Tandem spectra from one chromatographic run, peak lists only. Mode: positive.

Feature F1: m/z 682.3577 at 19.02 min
strong (>30%): 637.3604 665.4182
medium (5-30%): 255.2704 673.8704

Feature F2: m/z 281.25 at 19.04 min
strong (>30%): 263.2675 235.2612
medium (5-30%): 264.2733 207.1496 245.2977 151.1116 246.2912 197.1871 183.1421 165.1676

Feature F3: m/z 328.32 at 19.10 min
strong (>30%): 310.3069
medium (5-30%): 311.2258 267.2805 252.9848
weak (<5%): 300.3545 282.3370 292.1897 251.0366 272.3411 293.2968

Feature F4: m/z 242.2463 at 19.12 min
strong (>30%): 225.1412 207.2025 224.1496 189.2283
medium (5-30%): 200.1738 97.0905 186.2373
weak (<5%): 168.1866 143.1809 213.2694

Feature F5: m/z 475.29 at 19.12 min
strong (>30%): 419.1963 363.1378 401.1856
medium (5-30%): 345.1235 307.0718 307.1080
weak (<5%): 289.0606

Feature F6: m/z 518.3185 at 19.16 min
strong (>30%): 459.1995
medium (5-30%): 500.3473 501.3562 510.0051
weak (<5%): 379.2944 483.2735 377.2498 460.1829 473.2350 455.2490

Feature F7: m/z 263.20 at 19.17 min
strong (>30%): 263.1992
medium (5-30%): 135.0797 175.1109 151.0746 165.0902 161.0953 123.1161 149.0954 179.1057 245.2254

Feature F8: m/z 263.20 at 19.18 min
strong (>30%): 245.1655 175.0914
medium (5-30%): 149.0989 179.1807 165.0968 135.0829 123.1197 161.1147 151.1744 163.1483

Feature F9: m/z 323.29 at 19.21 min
strong (>30%): 305.3169 323.2862
medium (5-30%): 287.2546 123.0984 165.2094 109.1146 151.1132 267.2402 211.1719 163.1966

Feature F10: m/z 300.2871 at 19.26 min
strong (>30%): 300.2893 283.2618 282.2778
medium (5-30%): 95.0847 239.2356 282.3144 109.1006 140.1427
weak (<5%): 123.1160 97.1006

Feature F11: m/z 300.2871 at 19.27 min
strong (>30%): 283.2596 282.3025
weak (<5%): 263.7331 283.8710

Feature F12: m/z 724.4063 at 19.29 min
strong (>30%): 707.4988 706.4734 661.2383 715.7251 695.0649 666.5381
medium (5-30%): 688.6268 638.4062 637.4881 689.5404

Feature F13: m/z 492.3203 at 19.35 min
strong (>30%): 475.3145
medium (5-30%): 474.4397
weak (<5%): 447.3587 419.3213 429.1996 436.2810 457.2953 434.4864

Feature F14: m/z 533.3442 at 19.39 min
strong (>30%): 515.5732 392.3231 516.5208
medium (5-30%): 524.6191 421.3483 475.4669 473.3882 497.4666 525.3655 476.4679

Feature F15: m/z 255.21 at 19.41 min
strong (>30%): 237.2211 199.1480 195.1160
medium (5-30%): 185.2263 219.1953 171.1217 213.2474 173.2242 238.2647 149.1415

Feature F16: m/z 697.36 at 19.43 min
strong (>30%): 639.4669 680.4221
medium (5-30%): 323.3344 679.5815 637.4918 610.6205 669.4333 662.6208 661.5742
weak (<5%): 638.4608

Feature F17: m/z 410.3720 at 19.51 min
strong (>30%): 392.3608 352.3573 393.2962
medium (5-30%): 374.3941 365.3828 391.4590 369.1674 336.2848 354.2660 351.2699

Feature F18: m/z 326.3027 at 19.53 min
strong (>30%): 298.3308
medium (5-30%): 308.2632 309.2860
weak (<5%): 291.2785 284.3126 290.2890

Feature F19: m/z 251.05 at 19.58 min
strong (>30%): 233.1808
medium (5-30%): 123.1160 167.2157 193.2251 149.1980 209.2056 109.1077 125.1388 153.1936 191.1918

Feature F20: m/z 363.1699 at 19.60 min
strong (>30%): 251.0457 307.1081
medium (5-30%): 363.1705

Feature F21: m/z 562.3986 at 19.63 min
strong (>30%): 553.9393
medium (5-30%): 544.5715 283.2797 545.4233 476.3600 554.6447 475.3346 532.2687 499.4013
weak (<5%): 502.4571

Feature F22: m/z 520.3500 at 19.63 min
strong (>30%): 363.1702
medium (5-30%): 419.2327 307.1080
weak (<5%): 475.2951

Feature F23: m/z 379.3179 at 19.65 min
strong (>30%): 379.3170 109.1005 361.3083 123.1162 343.2223 151.1474 137.1319 95.0848 149.1317
medium (5-30%): 343.2975

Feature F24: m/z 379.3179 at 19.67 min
strong (>30%): 361.3359
medium (5-30%): 343.2954 251.2310 333.2747
weak (<5%): 235.1989 109.1295 277.3051 219.2296 319.2396 233.2667

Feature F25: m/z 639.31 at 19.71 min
strong (>30%): 583.2466 527.1846
medium (5-30%): 582.2435 639.3114 611.3239 526.1818 369.1811 394.0880 395.0899
weak (<5%): 393.0849

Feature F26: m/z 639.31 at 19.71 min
strong (>30%): 583.2995
medium (5-30%): 582.5143 611.3777 622.4942
weak (<5%): 527.2385 583.9700 369.1997

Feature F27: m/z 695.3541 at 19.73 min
strong (>30%): 686.7540
medium (5-30%): 677.7070 678.5808 283.2149 639.4539
weak (<5%): 583.4264 171.0594 309.3689 637.4943 227.1602

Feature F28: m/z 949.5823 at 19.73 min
strong (>30%): 363.1699
medium (5-30%): 307.1078 419.2324 251.0456
weak (<5%): 475.2946

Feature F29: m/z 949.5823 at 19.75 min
strong (>30%): 475.2232 363.1214 419.1895
medium (5-30%): 307.0629 250.9815

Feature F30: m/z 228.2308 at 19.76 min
strong (>30%): 211.1501 193.1925 175.1493
medium (5-30%): 210.1793
weak (<5%): 109.1221 147.1008 129.1553 95.1124

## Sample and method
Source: Homo sapiens
MS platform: LTQ Orbitrap Velos
Method: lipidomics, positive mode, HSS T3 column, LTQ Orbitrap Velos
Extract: MPLEx chloroform phase (lipids)
Material: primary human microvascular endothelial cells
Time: 12 h
Treatment: mock infection
Study: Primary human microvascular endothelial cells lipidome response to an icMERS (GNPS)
